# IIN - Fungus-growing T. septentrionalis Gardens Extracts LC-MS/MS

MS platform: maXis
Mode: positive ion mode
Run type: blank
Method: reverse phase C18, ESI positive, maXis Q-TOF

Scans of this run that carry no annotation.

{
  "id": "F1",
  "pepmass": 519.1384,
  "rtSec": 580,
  "data": [[147.067, 37], [148.069, 24], [149.047, 46], [167.054, 24], [168.044, 11], [168.061, 13], [169.062, 11], [205.095, 13], [221.079, 16], [223.059, 26], [225.043, 23], [237.125, 15], [248.994, 16], [281.052, 65], [282.041, 17], [283.034, 32], [283.064, 25], [291.186, 12], [299.062, 100], [300.061, 60], [301.064, 22], [326.961, 16], [328.966, 19], [344.976, 82], [346.983, 11], [348.966, 11], [359.026, 20], [415.081, 16]]
}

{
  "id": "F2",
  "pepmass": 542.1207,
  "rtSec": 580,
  "data": [[98.058, 7], [109.101, 7], [152.038, 8], [163.152, 5], [169.054, 6], [193.016, 5], [199.134, 6], [223.085, 7], [250.983, 5], [253.123, 5], [258.280, 5], [268.977, 7], [283.180, 6], [283.285, 6], [284.050, 12], [285.049, 7], [289.029, 6], [292.262, 5], [299.039, 5], [300.057, 6], [301.056, 10], [301.090, 5], [371.160, 6], [380.050, 5], [383.067, 9], [503.290, 5], [515.249, 5], [542.115, 100]]
}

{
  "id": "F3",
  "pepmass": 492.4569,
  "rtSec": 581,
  "data": [[188.874, 76], [190.886, 55], [210.966, 36], [230.821, 78], [249.200, 35], [270.315, 45], [274.800, 34], [289.812, 36], [307.114, 41], [307.803, 47], [316.796, 28], [318.794, 100], [334.817, 56], [363.794, 87], [366.369, 65], [379.812, 32], [381.799, 47], [383.296, 36], [397.803, 61], [447.773, 50], [462.145, 21], [484.653, 23]]
}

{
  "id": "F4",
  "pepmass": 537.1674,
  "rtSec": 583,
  "data": [[119.001, 28], [149.046, 27], [169.057, 56], [221.086, 24], [223.062, 40], [239.093, 28], [240.105, 53], [281.053, 100], [282.281, 62], [283.051, 42], [283.285, 28], [299.064, 79], [299.300, 68], [300.065, 57], [301.073, 40], [307.788, 47], [318.790, 44], [319.801, 41], [327.967, 28], [340.376, 25], [341.013, 30], [344.992, 31], [356.115, 30], [363.788, 58], [408.801, 48], [416.056, 25], [417.055, 25], [453.788, 26]]
}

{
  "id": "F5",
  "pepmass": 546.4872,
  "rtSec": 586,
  "data": [[143.056, 23], [160.126, 20], [185.003, 18], [190.110, 22], [238.996, 15], [261.919, 25], [290.928, 19], [298.344, 26], [344.264, 18], [361.011, 14], [366.081, 16], [386.962, 19], [475.990, 10], [494.008, 25], [528.489, 23], [529.495, 25], [530.482, 19], [543.488, 11], [544.100, 29], [544.418, 15], [546.490, 100]]
}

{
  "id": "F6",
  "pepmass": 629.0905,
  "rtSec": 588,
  "data": [[99.081, 23], [115.080, 16], [156.138, 12], [192.913, 11], [204.087, 20], [254.979, 14], [286.062, 12], [310.971, 12], [313.196, 11], [314.192, 14], [319.172, 16], [319.229, 15], [336.109, 12], [338.278, 13], [355.076, 13], [355.937, 14], [361.126, 12], [372.733, 14], [399.189, 21], [459.680, 11], [469.084, 13], [477.290, 11], [522.777, 14], [568.465, 14], [613.362, 15], [627.478, 15], [627.515, 11], [629.096, 100]]
}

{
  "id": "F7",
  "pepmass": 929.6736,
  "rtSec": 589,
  "data": [[101.095, 27], [117.092, 56], [118.091, 44], [157.105, 38], [159.137, 24], [175.133, 66], [186.123, 36], [212.069, 25], [214.975, 29], [233.177, 100], [264.172, 35], [279.105, 41], [317.118, 25], [331.722, 44], [357.067, 24], [371.154, 24], [389.260, 29], [411.253, 41], [447.280, 46], [527.012, 32], [527.365, 27], [535.928, 27], [549.491, 25], [608.437, 26], [617.414, 38], [651.224, 24], [663.490, 27], [738.505, 28]]
}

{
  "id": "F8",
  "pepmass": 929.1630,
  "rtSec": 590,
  "data": [[115.079, 60], [117.078, 100], [157.103, 54], [176.143, 47], [186.121, 48], [199.175, 51], [203.131, 41], [233.172, 57], [243.194, 47], [255.157, 39], [261.169, 42], [291.217, 72], [313.126, 44], [322.222, 38], [338.108, 40], [355.071, 44], [371.234, 44], [418.795, 36], [425.340, 42], [441.296, 47], [447.293, 39], [570.361, 41], [595.383, 47], [617.072, 50], [667.521, 37], [824.971, 43], [884.460, 47], [927.626, 45]]
}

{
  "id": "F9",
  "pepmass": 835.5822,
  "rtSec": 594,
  "data": [[168.050, 10], [189.114, 10], [190.907, 14], [191.911, 21], [239.030, 9], [241.171, 10], [265.107, 9], [291.238, 10], [339.325, 9], [355.075, 11], [381.803, 13], [431.291, 16], [468.712, 11], [469.273, 12], [482.138, 10], [504.355, 9], [536.843, 11], [545.122, 11], [569.366, 11], [593.414, 9], [663.469, 10], [665.558, 9], [671.074, 9], [707.247, 9], [708.081, 11], [716.026, 14], [789.554, 9], [835.570, 100]]
}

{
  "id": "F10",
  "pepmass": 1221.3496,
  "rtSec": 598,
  "data": [[167.058, 10], [221.085, 11], [223.060, 11], [281.051, 30], [282.057, 10], [286.018, 11], [295.084, 10], [299.059, 33], [300.065, 21], [341.018, 13], [342.016, 17], [355.067, 100], [356.066, 32], [357.081, 17], [359.026, 13], [360.011, 9], [371.100, 50], [372.097, 17], [373.098, 13], [415.042, 10], [416.040, 8], [429.087, 61], [430.079, 17], [431.080, 12], [445.115, 26], [446.111, 9], [503.103, 16], [504.133, 8]]
}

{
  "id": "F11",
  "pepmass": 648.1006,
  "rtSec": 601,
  "data": [[157.106, 8], [173.080, 8], [174.984, 8], [175.131, 5], [176.136, 6], [220.058, 8], [244.216, 6], [250.180, 6], [257.845, 6], [262.159, 7], [282.124, 6], [295.784, 10], [333.237, 6], [360.177, 6], [367.307, 6], [386.115, 6], [402.798, 6], [416.995, 6], [429.772, 6], [459.146, 6], [459.942, 7], [564.992, 8], [566.948, 8], [579.192, 7], [585.549, 6], [601.308, 8], [604.249, 7], [648.110, 100]]
}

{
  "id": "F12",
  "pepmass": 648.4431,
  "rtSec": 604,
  "data": [[109.106, 5], [117.068, 8], [119.961, 8], [175.124, 6], [186.122, 6], [205.061, 6], [215.054, 7], [217.099, 7], [299.068, 7], [322.207, 5], [331.003, 8], [369.264, 5], [395.809, 6], [399.240, 5], [428.955, 11], [466.291, 7], [505.354, 6], [522.923, 6], [539.970, 5], [557.826, 5], [579.535, 6], [585.966, 5], [618.643, 6], [631.557, 5], [646.181, 6], [646.565, 9], [646.604, 7], [648.437, 100]]
}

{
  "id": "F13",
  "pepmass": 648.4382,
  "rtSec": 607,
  "data": [[117.100, 13], [117.968, 11], [157.993, 9], [167.034, 11], [174.085, 8], [175.123, 12], [209.090, 9], [209.118, 8], [233.166, 11], [275.114, 9], [313.193, 7], [343.153, 7], [371.219, 11], [380.236, 8], [403.142, 11], [447.255, 8], [454.980, 10], [470.207, 7], [474.784, 8], [483.375, 9], [519.226, 7], [545.026, 7], [554.391, 10], [564.450, 8], [573.825, 8], [613.495, 8], [630.565, 7], [648.438, 100]]
}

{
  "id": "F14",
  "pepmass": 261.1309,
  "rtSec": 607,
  "data": [[115.966, 10], [176.855, 10], [184.031, 14], [185.974, 10], [190.103, 10], [192.877, 6], [199.094, 9], [202.858, 7], [209.906, 10], [210.885, 15], [261.130, 100]]
}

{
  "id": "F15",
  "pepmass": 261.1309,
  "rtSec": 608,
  "data": [[116.962, 15], [151.980, 13], [175.028, 18], [178.023, 15], [187.115, 10], [192.872, 14], [204.169, 10], [213.868, 16], [230.872, 5], [246.906, 15], [261.134, 100]]
}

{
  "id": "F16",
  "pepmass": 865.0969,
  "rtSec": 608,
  "data": [[183.063, 10], [255.152, 6], [264.185, 17], [268.918, 10], [326.300, 10], [367.125, 11], [393.222, 7], [429.290, 11], [437.241, 7], [469.331, 7], [484.216, 7], [488.323, 10], [619.428, 9], [641.471, 8], [693.994, 7], [696.757, 10], [697.071, 10], [727.949, 7], [756.324, 7], [783.066, 9], [784.290, 7], [817.533, 8], [823.284, 9], [825.738, 8], [862.646, 8], [863.563, 9], [863.596, 13], [865.091, 100]]
}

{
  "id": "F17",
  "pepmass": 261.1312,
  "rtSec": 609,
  "data": [[116.971, 10], [117.961, 4], [125.050, 11], [133.975, 7], [163.960, 11], [192.870, 11], [206.879, 8], [210.879, 7], [215.876, 11], [261.130, 100]]
}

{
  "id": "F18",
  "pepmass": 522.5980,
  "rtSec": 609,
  "data": [[133.984, 3], [171.962, 3], [259.102, 4], [266.930, 2], [268.247, 2], [268.270, 3], [268.306, 2], [270.318, 5], [271.317, 3], [272.324, 3], [273.120, 3], [298.357, 3], [313.170, 2], [324.922, 2], [325.133, 3], [345.197, 3], [352.254, 2], [382.929, 2], [400.798, 2], [410.362, 2], [438.014, 4], [441.322, 3], [453.318, 3], [457.231, 4], [459.370, 3], [496.332, 3], [520.421, 3], [522.602, 100]]
}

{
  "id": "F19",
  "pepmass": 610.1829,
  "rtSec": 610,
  "data": [[147.066, 11], [149.046, 12], [167.054, 12], [168.064, 5], [221.083, 27], [222.081, 10], [239.095, 63], [240.101, 6], [267.001, 33], [267.988, 6], [268.006, 6], [269.001, 8], [281.049, 16], [283.050, 7], [285.009, 48], [286.007, 10], [299.061, 48], [300.068, 8], [301.058, 7], [344.976, 7], [346.968, 5], [355.070, 100], [356.074, 30], [357.070, 21], [373.073, 6], [400.983, 18], [415.041, 8], [419.003, 11]]
}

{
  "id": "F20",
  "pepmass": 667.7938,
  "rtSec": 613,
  "data": [[121.955, 45], [175.134, 100], [207.028, 36], [263.100, 38], [264.260, 29], [289.010, 37], [291.217, 33], [345.249, 32], [355.064, 29], [360.944, 33], [369.216, 30], [419.005, 54], [441.134, 31], [441.302, 37], [450.985, 34], [474.237, 33], [487.315, 35], [529.510, 34], [538.432, 37], [545.372, 43], [553.461, 34], [575.348, 45], [581.000, 37], [612.977, 37], [621.987, 36], [626.084, 45], [665.462, 31], [665.540, 35]]
}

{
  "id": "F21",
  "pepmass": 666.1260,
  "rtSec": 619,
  "data": [[117.089, 100], [125.079, 37], [224.219, 52], [235.022, 41], [241.111, 40], [257.160, 37], [287.139, 37], [371.251, 54], [380.735, 49], [409.782, 60], [413.338, 44], [429.289, 50], [472.108, 45], [495.141, 39], [496.318, 57], [498.278, 37], [531.168, 55], [553.421, 50], [559.132, 39], [564.922, 49], [600.083, 62], [622.062, 46], [629.565, 35], [648.088, 40], [653.772, 36], [662.474, 61], [663.475, 40], [664.478, 41]]
}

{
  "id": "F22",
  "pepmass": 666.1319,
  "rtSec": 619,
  "data": [[137.005, 56], [145.976, 72], [157.101, 100], [199.978, 79], [222.142, 73], [224.159, 91], [233.182, 76], [252.964, 78], [287.091, 72], [313.204, 82], [351.166, 55], [363.056, 84], [397.243, 73], [438.312, 95], [449.373, 52], [476.983, 71], [496.260, 64], [497.031, 54], [544.991, 69], [545.714, 53], [551.426, 55], [582.999, 53], [599.988, 61], [600.318, 51], [605.064, 52], [649.612, 86], [664.408, 58], [664.553, 75]]
}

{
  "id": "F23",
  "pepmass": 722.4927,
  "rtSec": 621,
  "data": [[439.205, 5], [441.217, 1], [495.269, 23], [495.369, 1], [496.269, 9], [497.275, 2], [551.259, 1], [551.334, 30], [552.336, 7], [607.390, 16], [608.389, 6], [609.390, 1], [663.461, 10], [664.451, 5], [685.327, 1], [685.437, 100], [686.440, 5]]
}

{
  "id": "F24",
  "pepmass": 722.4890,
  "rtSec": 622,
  "data": [[265.890, 3], [344.255, 19], [495.236, 8], [496.278, 16], [551.342, 27], [552.342, 41], [553.428, 23], [607.337, 12], [607.387, 23], [608.352, 7], [608.430, 17], [663.423, 17], [663.465, 27], [685.378, 29], [685.453, 100], [685.518, 8], [686.389, 17], [686.513, 5], [719.581, 14]]
}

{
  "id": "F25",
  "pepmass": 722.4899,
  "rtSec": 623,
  "data": [[118.975, 2], [135.974, 2], [198.025, 2], [254.102, 2], [367.052, 2], [415.477, 2], [439.151, 2], [439.219, 8], [440.217, 4], [494.882, 2], [495.282, 24], [496.270, 7], [496.312, 3], [551.350, 17], [552.350, 5], [553.332, 3], [553.362, 2], [607.411, 12], [608.408, 5], [615.106, 2], [663.469, 6], [664.441, 8], [664.490, 4], [667.819, 2], [685.449, 100], [685.560, 3], [685.750, 2], [686.455, 5]]
}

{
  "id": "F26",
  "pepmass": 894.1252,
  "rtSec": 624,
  "data": [[219.062, 16], [233.041, 12], [240.911, 13], [257.190, 14], [304.182, 15], [327.072, 12], [369.041, 13], [421.242, 11], [444.078, 15], [455.251, 11], [470.308, 19], [510.893, 18], [547.290, 13], [562.979, 15], [566.102, 12], [570.445, 13], [596.232, 11], [660.511, 13], [671.250, 11], [685.442, 27], [686.451, 11], [717.490, 13], [724.209, 12], [766.864, 14], [784.885, 12], [807.447, 16], [892.158, 11], [894.123, 100]]
}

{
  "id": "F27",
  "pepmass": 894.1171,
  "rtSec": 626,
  "data": [[215.164, 49], [295.124, 18], [315.183, 23], [427.015, 18], [430.685, 21], [443.264, 21], [447.310, 23], [470.888, 31], [533.388, 24], [554.425, 19], [559.518, 100], [560.562, 27], [591.475, 26], [593.489, 21], [611.959, 22], [637.341, 17], [668.114, 24], [675.455, 20], [682.878, 23], [732.990, 36], [737.053, 22], [747.614, 19], [776.909, 19], [779.599, 19], [891.151, 19], [891.690, 44], [892.548, 23], [894.123, 80]]
}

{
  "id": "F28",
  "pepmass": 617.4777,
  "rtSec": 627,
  "data": [[116.005, 4], [282.284, 2], [347.111, 3], [377.169, 3], [393.967, 3], [433.204, 3], [435.978, 2], [540.030, 3], [557.442, 2], [558.027, 4], [559.383, 2], [559.521, 100], [559.882, 2], [560.524, 34], [561.520, 11], [561.585, 2], [562.178, 2], [563.552, 2], [563.861, 2], [579.276, 1], [597.330, 1], [599.547, 3], [615.306, 3], [615.502, 4], [615.573, 6], [617.486, 4]]
}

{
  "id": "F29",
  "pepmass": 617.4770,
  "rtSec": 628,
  "data": [[226.992, 5], [287.954, 5], [305.180, 3], [310.308, 3], [331.066, 5], [361.015, 4], [385.203, 3], [415.937, 3], [427.046, 3], [429.132, 2], [446.981, 3], [475.996, 5], [499.120, 3], [517.176, 3], [537.555, 3], [539.996, 3], [547.819, 3], [559.515, 100], [559.575, 3], [559.763, 4], [560.513, 23], [561.514, 3], [561.555, 4], [569.897, 3], [591.281, 3], [597.172, 4], [615.341, 3], [615.582, 4]]
}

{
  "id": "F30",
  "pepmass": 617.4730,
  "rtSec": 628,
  "data": [[113.966, 4], [137.014, 3], [173.078, 3], [250.975, 3], [254.943, 3], [291.921, 3], [310.178, 4], [327.014, 3], [333.941, 3], [353.051, 3], [380.105, 3], [386.232, 3], [391.280, 3], [447.344, 5], [477.968, 3], [531.404, 2], [539.995, 5], [559.517, 100], [560.515, 22], [561.515, 5], [561.551, 5], [562.519, 3], [566.174, 2], [573.263, 3], [573.351, 4], [575.078, 4], [579.148, 4], [615.558, 4]]
}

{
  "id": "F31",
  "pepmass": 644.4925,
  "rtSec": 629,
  "data": [[137.052, 9], [173.072, 13], [225.068, 13], [228.179, 8], [229.936, 6], [254.248, 8], [267.114, 6], [282.279, 9], [321.163, 7], [359.154, 10], [377.009, 6], [381.041, 13], [383.967, 10], [396.929, 8], [435.060, 11], [439.256, 8], [462.047, 7], [481.125, 8], [533.054, 12], [555.391, 10], [559.522, 100], [559.638, 8], [560.497, 22], [560.727, 10], [562.012, 11], [568.838, 6], [577.974, 10], [641.497, 7]]
}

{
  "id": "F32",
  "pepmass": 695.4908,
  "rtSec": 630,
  "data": [[138.017, 9], [165.040, 11], [191.032, 13], [211.001, 11], [211.099, 15], [211.202, 13], [251.058, 8], [315.210, 9], [321.222, 11], [328.056, 10], [361.117, 10], [396.020, 8], [437.273, 7], [456.296, 8], [555.362, 10], [558.341, 10], [559.518, 100], [560.528, 44], [561.543, 16], [562.493, 10], [569.464, 8], [615.971, 10], [626.971, 8], [631.388, 9], [651.484, 9], [652.008, 13], [659.626, 10], [693.430, 12]]
}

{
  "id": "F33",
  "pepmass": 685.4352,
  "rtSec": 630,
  "data": [[150.995, 10], [161.020, 8], [299.322, 8], [300.945, 9], [315.994, 8], [365.024, 9], [415.234, 8], [423.256, 8], [433.000, 9], [457.040, 6], [460.220, 7], [461.252, 7], [467.296, 8], [519.032, 8], [524.340, 7], [552.307, 6], [559.503, 19], [560.535, 12], [571.295, 7], [593.435, 7], [600.504, 6], [609.405, 9], [620.152, 7], [639.922, 7], [670.764, 15], [671.791, 8], [683.258, 11], [685.441, 100]]
}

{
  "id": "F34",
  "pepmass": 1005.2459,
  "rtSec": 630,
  "data": [[225.047, 8], [255.172, 6], [271.157, 8], [299.075, 8], [302.082, 7], [344.013, 9], [355.075, 7], [357.073, 12], [357.112, 7], [358.040, 8], [359.077, 8], [360.026, 9], [372.098, 14], [373.101, 7], [374.101, 8], [375.102, 7], [445.095, 9], [447.110, 8], [447.141, 8], [559.037, 8], [559.513, 20], [672.981, 7], [745.026, 8], [769.535, 7], [939.113, 7], [1003.241, 78], [1003.367, 6], [1005.259, 100]]
}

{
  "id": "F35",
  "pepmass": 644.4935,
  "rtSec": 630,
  "data": [[115.967, 12], [129.988, 18], [157.005, 28], [201.001, 12], [203.061, 12], [283.292, 14], [291.148, 17], [369.075, 9], [375.302, 14], [391.266, 12], [396.992, 10], [397.109, 12], [401.224, 9], [448.932, 8], [499.995, 11], [511.168, 10], [548.005, 9], [559.521, 100], [560.513, 29], [560.571, 10], [564.308, 5], [567.498, 6], [575.290, 9], [595.963, 6], [616.976, 10], [642.430, 12], [642.531, 9]]
}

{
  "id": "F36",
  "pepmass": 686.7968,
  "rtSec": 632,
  "data": [[157.100, 84], [161.002, 98], [215.141, 100], [216.922, 52], [233.184, 83], [235.114, 85], [251.967, 79], [299.325, 71], [301.011, 74], [309.135, 89], [315.018, 68], [359.794, 73], [363.080, 66], [380.238, 58], [448.015, 61], [479.027, 58], [497.324, 57], [545.217, 71], [554.382, 85], [559.546, 74], [585.385, 52], [587.011, 54], [590.243, 75], [598.441, 81], [600.905, 56], [603.944, 56], [608.021, 84], [640.958, 97]]
}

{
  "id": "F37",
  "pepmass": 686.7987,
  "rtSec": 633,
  "data": [[132.984, 6], [175.131, 11], [176.051, 7], [235.030, 6], [269.011, 6], [273.178, 8], [321.692, 10], [324.034, 8], [334.197, 8], [337.186, 7], [342.725, 9], [355.124, 6], [375.016, 7], [441.310, 7], [450.386, 5], [501.298, 9], [520.942, 7], [526.377, 13], [545.867, 7], [551.014, 8], [553.945, 7], [559.514, 20], [560.539, 7], [605.450, 7], [664.996, 6], [683.353, 6], [684.409, 8], [686.806, 100]]
}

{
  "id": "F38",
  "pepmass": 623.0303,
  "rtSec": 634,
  "data": [[125.993, 11], [127.957, 10], [167.998, 12], [204.968, 10], [318.166, 13], [331.913, 10], [331.958, 29], [371.973, 10], [391.956, 10], [393.967, 21], [396.941, 13], [413.974, 20], [415.974, 30], [455.993, 19], [457.002, 12], [457.985, 23], [476.009, 24], [477.991, 54], [495.299, 10], [524.266, 11], [540.005, 100], [540.118, 13], [540.214, 13], [544.330, 10], [558.016, 36], [559.033, 12], [621.485, 12], [623.030, 71]]
}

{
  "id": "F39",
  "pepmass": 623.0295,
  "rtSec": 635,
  "data": [[115.964, 8], [125.996, 8], [245.938, 11], [267.944, 11], [287.179, 8], [287.944, 8], [290.024, 9], [290.928, 15], [291.938, 13], [321.144, 8], [344.203, 8], [352.012, 9], [393.970, 14], [395.963, 12], [414.024, 13], [443.326, 8], [455.990, 18], [476.002, 20], [477.984, 37], [478.999, 11], [539.957, 11], [540.010, 100], [540.086, 11], [541.019, 25], [558.018, 28], [602.094, 9], [620.342, 9], [623.034, 87]]
}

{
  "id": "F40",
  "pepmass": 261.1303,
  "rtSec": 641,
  "data": [[183.092, 11], [222.126, 9], [230.189, 10], [233.904, 9], [235.884, 9], [261.129, 100]]
}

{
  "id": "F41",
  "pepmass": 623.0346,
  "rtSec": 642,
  "data": [[132.964, 15], [159.045, 24], [188.007, 18], [237.103, 17], [251.004, 14], [292.910, 14], [331.957, 16], [333.938, 15], [351.966, 36], [413.971, 25], [437.266, 16], [455.981, 19], [456.316, 20], [476.004, 21], [477.999, 48], [486.256, 18], [494.048, 20], [515.357, 18], [534.052, 20], [535.361, 17], [539.999, 100], [540.105, 14], [555.448, 22], [557.936, 18], [558.018, 35], [559.531, 16], [621.440, 21], [623.030, 92]]
}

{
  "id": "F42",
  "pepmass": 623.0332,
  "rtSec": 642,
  "data": [[121.015, 13], [171.015, 12], [171.953, 11], [179.067, 11], [184.978, 13], [270.004, 12], [271.993, 13], [311.017, 16], [331.951, 22], [332.925, 11], [338.350, 17], [350.993, 11], [393.933, 13], [393.966, 24], [395.953, 11], [413.982, 19], [414.960, 11], [415.968, 17], [426.370, 12], [455.997, 34], [475.997, 36], [477.997, 58], [540.008, 72], [558.002, 20], [559.010, 14], [578.286, 12], [621.231, 12], [623.030, 100]]
}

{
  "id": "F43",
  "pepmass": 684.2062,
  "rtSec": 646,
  "data": [[147.066, 24], [167.053, 22], [203.088, 27], [208.043, 23], [210.952, 22], [217.101, 27], [218.916, 23], [222.087, 30], [225.039, 51], [226.039, 30], [239.100, 65], [240.093, 46], [299.062, 71], [299.926, 24], [327.978, 22], [341.014, 35], [342.027, 25], [355.067, 82], [359.026, 84], [360.029, 100], [429.076, 62], [431.081, 28], [446.120, 24], [474.998, 36], [489.066, 26], [520.342, 23], [569.330, 24], [646.998, 22]]
}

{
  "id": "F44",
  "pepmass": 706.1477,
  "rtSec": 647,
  "data": [[176.070, 71], [204.134, 93], [205.044, 62], [217.099, 89], [226.933, 82], [248.138, 100], [256.158, 100], [268.929, 63], [276.934, 67], [302.013, 90], [355.073, 76], [381.052, 66], [407.063, 60], [434.299, 70], [437.984, 62], [450.947, 66], [500.375, 79], [528.971, 71], [535.041, 76], [562.173, 73], [575.854, 90], [638.442, 61], [639.067, 68], [656.423, 94], [657.061, 97], [661.939, 73], [667.029, 67], [703.538, 65]]
}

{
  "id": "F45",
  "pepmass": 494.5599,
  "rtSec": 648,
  "data": [[175.953, 13], [190.040, 14], [225.116, 9], [243.092, 17], [253.037, 10], [264.961, 6], [265.249, 8], [265.973, 11], [277.097, 10], [286.992, 7], [313.999, 6], [336.805, 10], [343.219, 11], [358.989, 12], [449.076, 6], [451.057, 8], [451.231, 12], [492.323, 6], [494.564, 100]]
}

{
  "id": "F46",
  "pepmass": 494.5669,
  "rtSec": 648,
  "data": [[158.965, 10], [191.962, 9], [288.938, 4], [290.798, 10], [325.056, 9], [339.163, 6], [357.173, 13], [363.794, 13], [367.131, 12], [379.095, 5], [383.149, 9], [408.786, 8], [409.225, 9], [425.282, 6], [429.032, 6], [455.020, 7], [457.023, 7], [473.283, 4], [477.282, 8], [478.072, 6], [492.377, 5], [492.447, 11], [494.562, 100]]
}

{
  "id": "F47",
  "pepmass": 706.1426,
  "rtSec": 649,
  "data": [[123.082, 13], [129.987, 15], [217.043, 12], [244.961, 12], [296.185, 16], [300.309, 13], [301.030, 13], [314.208, 12], [319.109, 10], [320.055, 12], [325.000, 15], [350.225, 15], [355.082, 18], [404.961, 12], [454.986, 16], [537.251, 15], [620.235, 17], [635.327, 12], [638.072, 12], [641.460, 14], [651.044, 17], [657.902, 10], [663.460, 17], [677.441, 13], [687.137, 18], [687.320, 13], [702.149, 14], [706.149, 100]]
}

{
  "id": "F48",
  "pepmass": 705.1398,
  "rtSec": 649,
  "data": [[150.973, 49], [157.020, 55], [158.959, 78], [201.049, 52], [215.067, 48], [217.107, 55], [233.168, 47], [239.090, 53], [272.963, 47], [285.165, 48], [286.129, 57], [305.102, 51], [319.112, 43], [328.227, 60], [385.171, 72], [417.442, 53], [431.171, 100], [433.171, 62], [464.970, 53], [480.866, 63], [498.926, 57], [500.977, 43], [569.429, 48], [636.385, 61], [663.186, 44], [667.579, 67], [686.814, 60], [703.505, 86]]
}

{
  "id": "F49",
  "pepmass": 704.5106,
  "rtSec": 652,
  "data": [[117.096, 64], [158.952, 69], [216.918, 68], [233.176, 91], [265.933, 95], [291.215, 64], [299.147, 67], [304.990, 98], [334.080, 90], [341.281, 61], [351.227, 81], [361.977, 73], [373.239, 96], [383.012, 64], [429.082, 67], [431.002, 71], [433.024, 76], [466.299, 100], [491.143, 67], [567.207, 64], [568.203, 93], [619.997, 63], [636.118, 60], [666.004, 63], [675.471, 63], [685.655, 64], [701.527, 67], [702.599, 62]]
}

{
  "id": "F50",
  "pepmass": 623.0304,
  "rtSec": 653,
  "data": [[103.004, 20], [125.992, 25], [132.983, 29], [162.997, 18], [175.022, 22], [248.978, 18], [266.967, 17], [290.924, 28], [310.303, 17], [331.938, 19], [332.947, 25], [344.980, 17], [351.953, 28], [353.960, 22], [373.951, 18], [393.972, 19], [396.957, 20], [413.972, 27], [455.976, 35], [476.004, 25], [477.983, 79], [520.012, 18], [533.268, 23], [539.042, 18], [540.005, 100], [558.015, 85], [602.397, 18], [623.026, 82]]
}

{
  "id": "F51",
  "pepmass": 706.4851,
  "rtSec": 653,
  "data": [[117.089, 4], [155.032, 9], [162.998, 4], [176.069, 5], [191.900, 5], [217.028, 6], [273.185, 9], [303.110, 4], [356.066, 7], [359.237, 5], [389.080, 5], [394.896, 6], [407.249, 4], [425.078, 9], [436.979, 8], [479.026, 5], [501.043, 4], [526.083, 5], [561.536, 5], [569.371, 4], [573.568, 4], [607.388, 6], [635.033, 7], [638.479, 5], [663.451, 6], [665.028, 6], [704.482, 5], [706.485, 100]]
}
